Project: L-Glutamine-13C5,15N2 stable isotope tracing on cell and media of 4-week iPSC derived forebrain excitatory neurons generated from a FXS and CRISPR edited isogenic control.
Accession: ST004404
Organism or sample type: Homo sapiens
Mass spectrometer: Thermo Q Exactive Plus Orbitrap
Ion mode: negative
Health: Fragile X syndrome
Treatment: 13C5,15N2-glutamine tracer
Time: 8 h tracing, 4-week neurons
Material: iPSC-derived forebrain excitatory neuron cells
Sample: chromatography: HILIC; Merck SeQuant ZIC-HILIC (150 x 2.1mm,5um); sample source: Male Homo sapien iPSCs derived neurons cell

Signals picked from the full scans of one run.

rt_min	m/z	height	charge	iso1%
2.55	163.070	1.1e5	-	-
2.55	207.052	1.1e5	-	-
2.55	233.104	1.0e5	-	-
2.59	132.029	1.2e5	-	-
2.59	176.071	1.1e5	-	-
2.59	71.012	1.0e5	-	-
2.64	415.095	1.8e5	-	-
2.64	212.075	1.1e5	-	-
2.69	371.060	3.9e5	1	30
2.69	148.062	3.8e5	-	-
2.69	146.046	2.7e5	-	-
2.69	264.100	2.6e5	-	-
2.69	220.084	2.5e5	-	-
2.69	179.093	2.2e5	-	-
2.69	175.098	1.8e5	-	-
2.69	259.095	1.7e5	-	-
2.69	145.015	1.7e5	-	-
2.69	235.074	1.4e5	-	-
2.69	162.041	1.4e5	-	-
2.69	243.063	1.2e5	-	-
2.71	161.046	9.2e5	-	-
2.71	117.020	9.1e5	-	-
2.71	138.030	8.8e5	-	-
2.71	152.046	8.8e5	-	-
2.71	100.998	8.4e5	-	-
2.71	150.030	7.9e5	-	-
2.71	123.019	7.7e5	-	-
2.71	115.014	7.6e5	-	-
2.71	135.030	7.3e5	-	-
2.71	132.019	7.2e5	-	-
2.71	174.078	6.4e5	-	-
2.71	140.045	6.3e5	-	-
2.71	104.024	6.2e5	-	-
2.71	147.030	6.1e5	-	-
2.71	98.035	6.0e5	-	-
2.71	188.057	6.0e5	-	-
2.71	160.062	5.8e5	-	-
2.71	178.061	5.7e5	-	-
2.71	137.046	5.2e5	-	-
2.71	84.027	5.1e5	-	-
2.71	118.004	4.8e5	-	-
2.71	109.003	4.6e5	-	-
2.71	179.057	4.5e5	-	-
2.71	151.061	4.2e5	-	-
2.71	84.019	3.7e5	-	-
2.71	100.003	3.5e5	-	-
2.71	94.040	3.5e5	-	-
2.71	85.003	3.3e5	-	-
2.71	149.054	3.2e5	-	-
2.71	141.030	3.2e5	-	-
2.71	123.030	3.1e5	-	-
2.71	213.078	2.9e5	-	-
2.71	144.019	2.8e5	-	-
2.71	170.046	2.7e5	-	-
2.71	124.014	2.7e5	-	-
2.71	135.038	2.7e5	-	-
2.71	212.057	2.6e5	-	-
2.71	72.992	2.6e5	-	-
2.71	168.041	2.5e5	-	-
2.71	190.061	2.5e5	-	-
2.71	121.003	2.4e5	-	-
2.71	182.056	2.3e5	-	-
2.71	92.013	2.3e5	-	-
2.71	180.041	2.3e5	-	-
2.71	155.045	2.2e5	-	-
2.71	152.082	2.1e5	-	-
2.71	139.014	2.1e5	-	-
2.71	160.070	2.1e5	-	-
2.71	164.057	2.0e5	-	-
2.71	186.041	2.0e5	-	-
2.71	192.077	2.0e5	-	-
2.71	174.041	1.9e5	-	-
2.71	206.068	1.9e5	-	-
2.71	101.982	1.9e5	-	-
2.71	217.084	1.9e5	-	-
2.71	129.030	1.9e5	-	-
2.71	112.003	1.9e5	-	-
2.71	139.061	1.9e5	-	-
2.71	85.039	1.8e5	-	-
2.71	214.109	1.7e5	-	-
2.71	204.052	1.7e5	-	-
2.71	96.019	1.6e5	-	-
2.71	148.014	1.6e5	-	-
2.71	175.025	1.6e5	-	-
2.71	126.066	1.6e5	-	-
2.71	154.025	1.6e5	-	-
2.71	156.041	1.6e5	-	-
2.71	137.058	1.5e5	-	-
2.71	127.014	1.5e5	-	-
2.71	171.030	1.5e5	-	-
2.71	181.072	1.5e5	-	-
2.71	131.009	1.5e5	-	-
2.71	142.061	1.4e5	-	-
2.71	195.052	1.4e5	-	-
2.71	207.052	1.4e5	-	-
2.71	209.068	1.4e5	-	-
2.71	133.014	1.4e5	-	-
2.71	215.105	1.4e5	-	-
2.71	112.014	1.2e5	-	-
2.71	105.032	1.1e5	-	-
2.71	178.098	1.1e5	-	-
2.74	132.029	3.1e5	-	-
2.74	178.072	2.2e5	-	-
2.74	96.032	2.1e5	-	-
2.74	244.084	2.1e5	-	-
2.74	112.998	1.5e5	-	-
2.74	130.050	1.4e5	-	-
2.74	188.046	1.4e5	-	-
2.74	223.083	1.0e5	-	-
2.74	133.065	1.0e5	-	-
2.76	106.048	2.7e5	-	-
2.76	119.035	2.6e5	-	-
2.76	172.991	1.9e5	-	-
2.79	214.073	7.6e5	-	-
2.79	228.089	6.4e5	-	-
2.79	237.089	4.8e5	-	-
2.79	239.105	4.5e5	-	-
2.79	185.046	4.2e5	-	-
2.79	241.084	4.1e5	1	6
2.79	203.057	3.9e5	-	-
2.79	229.084	3.9e5	-	-
2.79	176.057	3.7e5	-	-
2.79	223.073	3.5e5	-	-
2.79	172.051	3.5e5	-	-
2.79	226.073	3.4e5	1	6
2.79	218.068	2.8e5	-	-
2.79	207.088	2.7e5	-	-
2.79	106.036	2.7e5	-	-
2.79	252.100	2.7e5	1	7
2.79	226.109	2.6e5	-	-
2.79	227.105	2.5e5	-	-
2.79	251.105	2.5e5	-	-
2.79	269.116	2.5e5	-	-
2.79	215.068	2.4e5	-	-
2.79	197.058	2.2e5	-	-
2.79	222.078	2.2e5	-	-
2.79	278.116	2.1e5	1	10
2.79	122.054	2.0e5	-	-
2.79	199.098	1.9e5	-	-
2.79	199.081	1.9e5	-	-
2.79	134.059	1.8e5	-	-
2.79	188.082	1.8e5	-	-
2.79	217.109	1.7e5	-	-
2.79	258.100	1.6e5	-	-
2.79	234.099	1.6e5	-	-
2.79	163.050	1.6e5	-	-
2.79	239.069	1.6e5	-	-
2.79	208.062	1.6e5	-	-
2.79	103.029	1.6e5	-	-
2.79	270.111	1.5e5	-	-
2.79	160.087	1.5e5	-	-
2.79	221.068	1.4e5	-	-
2.79	173.065	1.3e5	-	-
2.79	245.115	1.3e5	-	-
2.79	129.045	1.3e5	-	-
2.79	256.084	1.2e5	-	-
2.79	229.073	1.2e5	-	-
2.79	110.071	1.2e5	-	-
2.79	107.031	1.1e5	-	-
2.79	241.073	1.1e5	-	-
2.79	165.066	1.0e5	-	-
2.81	93.033	4.8e5	-	-
2.81	170.072	1.6e5	-	-
2.81	164.071	1.1e5	-	-
2.81	205.109	1.1e5	-	-
2.81	305.024	1.0e5	-	-
2.83	172.957	1.1e5	-	-
2.86	91.039	1.4e5	-	-
2.88	87.044	4.9e5	-	-
2.91	220.084	2.3e5	-	-
2.91	181.051	2.0e5	-	-
2.91	96.032	1.8e5	-	-
2.93	117.019	9.3e5	-	-
2.93	94.003	8.6e5	-	-
2.93	115.014	6.1e5	-	-
2.93	104.024	5.1e5	-	-
2.93	84.019	4.5e5	-	-
2.93	257.116	3.5e5	-	-
2.93	223.073	3.3e5	-	-
2.93	119.035	3.2e5	-	-
2.93	132.029	3.2e5	-	-
2.93	123.030	3.0e5	-	-
2.93	215.068	2.8e5	-	-
2.93	85.003	2.7e5	-	-
2.93	119.048	2.5e5	-	-
2.93	121.003	2.4e5	-	-
2.93	72.992	2.4e5	-	-
2.93	168.041	2.3e5	-	-
2.93	187.098	2.3e5	-	-
2.93	197.057	2.2e5	-	-
2.93	174.041	2.2e5	-	-
2.93	131.060	2.1e5	-	-
2.93	168.077	2.0e5	-	-
2.93	112.003	2.0e5	-	-
2.93	134.054	2.0e5	-	-
2.93	141.020	1.9e5	-	-
2.93	195.067	1.9e5	-	-
2.93	101.982	1.8e5	-	-
2.93	123.038	1.8e5	-	-
2.93	176.065	1.8e5	-	-
2.93	181.072	1.8e5	-	-
2.93	112.998	1.8e5	-	-
2.93	186.067	1.7e5	-	-
2.93	137.058	1.7e5	-	-
2.93	120.032	1.7e5	-	-
2.93	228.052	1.6e5	-	-
2.93	171.030	1.6e5	-	-
2.93	127.014	1.6e5	-	-
2.93	108.027	1.5e5	-	-
2.93	129.029	1.5e5	-	-
2.93	156.041	1.4e5	-	-
2.93	126.055	1.4e5	-	-
2.93	96.019	1.4e5	-	-
2.93	163.050	1.3e5	-	-
2.93	235.083	1.3e5	-	-
2.93	145.014	1.3e5	-	-
2.93	174.086	1.3e5	-	-
2.93	82.048	1.3e5	-	-
2.93	109.998	1.2e5	-	-
2.93	145.059	1.2e5	-	-
2.93	188.065	1.2e5	-	-
2.93	131.009	1.1e5	-	-
2.93	178.081	1.1e5	-	-
2.93	194.093	1.0e5	-	-
2.95	121.028	3.5e5	-	-
2.95	182.056	1.8e5	-	-
2.95	154.025	1.6e5	-	-
2.95	188.046	1.5e5	-	-
2.95	103.029	1.4e5	-	-
2.95	199.098	1.4e5	-	-
2.95	174.049	1.1e5	-	-
2.98	134.046	5.0e5	-	-
2.98	159.055	1.7e5	-	-
2.98	162.055	1.6e5	-	-
2.98	110.071	1.4e5	-	-
2.98	117.033	1.4e5	-	-
3.00	93.033	4.9e5	-	-
3.00	158.081	2.0e5	-	-
3.00	83.012	1.5e5	-	-
3.00	356.077	1.4e5	-	-
3.00	146.024	1.3e5	-	-
3.03	172.039	1.4e5	-	-
3.03	95.979	1.2e5	-	-
3.07	241.084	3.9e5	-	-
3.07	232.084	2.9e5	-	-
3.07	106.036	2.7e5	-	-
3.07	220.083	2.1e5	-	-
3.07	233.104	1.2e5	-	-
3.10	176.020	7.2e5	-	-
3.10	121.028	6.4e5	-	-
3.10	375.031	4.1e5	-	-
3.10	356.048	2.1e5	-	-
3.10	869.215	1.9e5	-	-
3.12	93.033	5.4e5	-	-
3.12	228.100	1.1e5	-	-
3.12	229.120	1.1e5	-	-
3.12	352.041	1.1e5	-	-
3.12	228.125	1.0e5	-	-
3.12	238.093	1.0e5	-	-
3.12	222.099	1.0e5	-	-
3.12	355.045	7.5e5	-	-
3.12	220.084	2.4e5	-	-
3.14	155.035	9.5e5	-	-
3.14	100.998	9.5e5	-	-
3.14	188.057	8.7e5	-	-
3.14	132.019	8.7e5	-	-
3.14	115.014	8.5e5	-	-
3.14	104.024	7.6e5	-	-
3.14	140.045	7.1e5	-	-
3.14	193.072	7.1e5	-	-
3.14	98.035	7.0e5	-	-
3.14	211.073	6.9e5	-	-
3.14	160.062	6.8e5	-	-
3.14	137.046	6.5e5	-	-
3.14	118.004	6.3e5	-	-
3.14	151.061	6.0e5	-	-
3.14	182.046	5.6e5	-	-
3.14	185.046	5.6e5	-	-
3.14	97.003	5.4e5	-	-
3.14	144.019	5.2e5	-	-
3.14	132.039	5.2e5	-	-
3.14	355.055	4.7e5	-	-
3.14	94.040	3.9e5	-	-
3.14	100.003	3.8e5	-	-
3.14	124.014	3.8e5	-	-
3.14	146.046	3.7e5	-	-
3.14	190.061	3.5e5	-	-
3.14	141.030	3.3e5	-	-
3.14	116.034	3.3e5	-	-
3.14	197.058	3.0e5	-	-
3.14	123.038	2.6e5	-	-
3.14	178.072	2.6e5	-	-
3.14	155.045	2.5e5	-	-
3.14	99.055	2.5e5	-	-
3.14	139.014	2.4e5	-	-
3.14	194.056	2.4e5	-	-
3.14	84.044	2.4e5	-	-
3.14	182.056	2.3e5	-	-
3.14	204.052	2.3e5	-	-
3.14	215.057	2.2e5	-	-
3.14	188.046	2.2e5	-	-
3.14	156.031	2.1e5	-	-
3.14	171.030	2.0e5	-	-
3.14	199.098	2.0e5	-	-
3.14	176.065	1.9e5	-	-
3.14	189.089	1.8e5	-	-
3.14	217.109	1.6e5	-	-
3.14	162.041	1.5e5	-	-
3.14	173.065	1.5e5	-	-
3.14	112.014	1.4e5	-	-
3.14	101.034	1.3e5	-	-
3.14	234.063	1.2e5	-	-
3.14	243.063	1.1e5	-	-
3.15	649.175	1.3e5	-	-
3.17	226.073	5.1e5	-	-
3.17	242.105	4.8e5	-	-
3.17	244.084	3.3e5	-	-
3.17	249.089	2.6e5	-	-
3.17	129.045	2.6e5	-	-
3.17	729.088	2.5e5	-	-
3.17	176.093	2.2e5	-	-
3.17	254.105	2.0e5	-	-
3.17	135.011	1.8e5	-	-
3.17	260.079	1.6e5	-	-
3.17	305.127	1.5e5	-	-
3.17	298.142	1.3e5	-	-
3.17	248.115	1.2e5	-	-
3.17	293.127	1.2e5	-	-
3.17	262.095	1.2e5	-	-
3.17	277.096	1.2e5	-	-
3.17	403.049	1.1e5	-	-
3.19	868.216	5.5e5	-	-
3.19	121.028	5.4e5	-	-
3.19	353.031	1.4e5	-	-
3.22	82.945	2.0e5	-	-
3.22	423.124	1.2e5	1	38
3.24	128.932	7.3e5	-	-
3.24	134.046	5.1e5	-	-
3.24	122.043	2.5e5	-	-
3.24	157.086	1.3e5	-	-
3.26	286.089	1.9e5	-	-
3.26	143.070	1.6e5	-	-
3.29	228.089	9.8e5	-	-
3.29	237.089	7.8e5	-	-
3.29	241.084	6.1e5	-	-
3.29	226.073	5.7e5	-	-
3.29	229.084	5.2e5	1	5
3.29	242.105	5.2e5	-	-
3.29	239.105	5.1e5	-	-
3.29	255.100	4.7e5	-	-
3.29	251.105	4.6e5	1	7
3.29	240.089	4.5e5	-	-
3.29	257.116	4.4e5	1	4
3.29	230.068	4.1e5	-	-
3.29	269.116	3.6e5	-	-
3.29	244.084	3.4e5	-	-
3.29	267.100	3.2e5	-	-
3.29	278.116	3.1e5	1	7
3.29	226.109	3.1e5	-	-
3.29	141.020	2.9e5	-	-
3.29	231.100	2.8e5	-	-
3.29	222.078	2.5e5	-	-
3.29	120.032	2.5e5	-	-
3.29	249.089	2.5e5	-	-
3.29	258.100	2.5e5	-	-
3.29	294.111	2.4e5	-	-
3.29	145.015	2.3e5	-	-
3.29	242.068	2.3e5	-	-
3.29	265.121	2.2e5	-	-
3.29	281.116	2.2e5	-	-
3.29	257.079	2.2e5	-	-
3.29	245.079	2.1e5	-	-
3.29	165.066	2.1e5	-	-
3.29	254.105	2.1e5	-	-
3.29	244.120	2.0e5	-	-
3.29	234.100	2.0e5	-	-
3.29	226.084	1.9e5	-	-
3.29	296.127	1.9e5	-	-
3.29	137.082	1.8e5	-	-
3.29	271.131	1.7e5	-	-
3.29	228.052	1.7e5	-	-
3.29	233.104	1.7e5	-	-
3.29	166.025	1.7e5	-	-
3.29	250.085	1.6e5	-	-
3.29	256.121	1.6e5	-	-
3.29	148.014	1.6e5	-	-
3.29	238.109	1.6e5	-	-
3.29	233.068	1.6e5	-	-
3.29	178.098	1.5e5	-	-
3.29	279.100	1.5e5	-	-
3.29	167.045	1.5e5	-	-
3.29	290.116	1.5e5	1	19
3.29	211.062	1.5e5	-	-
3.29	125.054	1.5e5	-	-
3.29	298.106	1.4e5	-	-
3.29	163.025	1.4e5	-	-
3.29	284.127	1.4e5	-	-
3.29	266.080	1.4e5	-	-
3.29	229.109	1.4e5	-	-
3.29	272.116	1.4e5	-	-
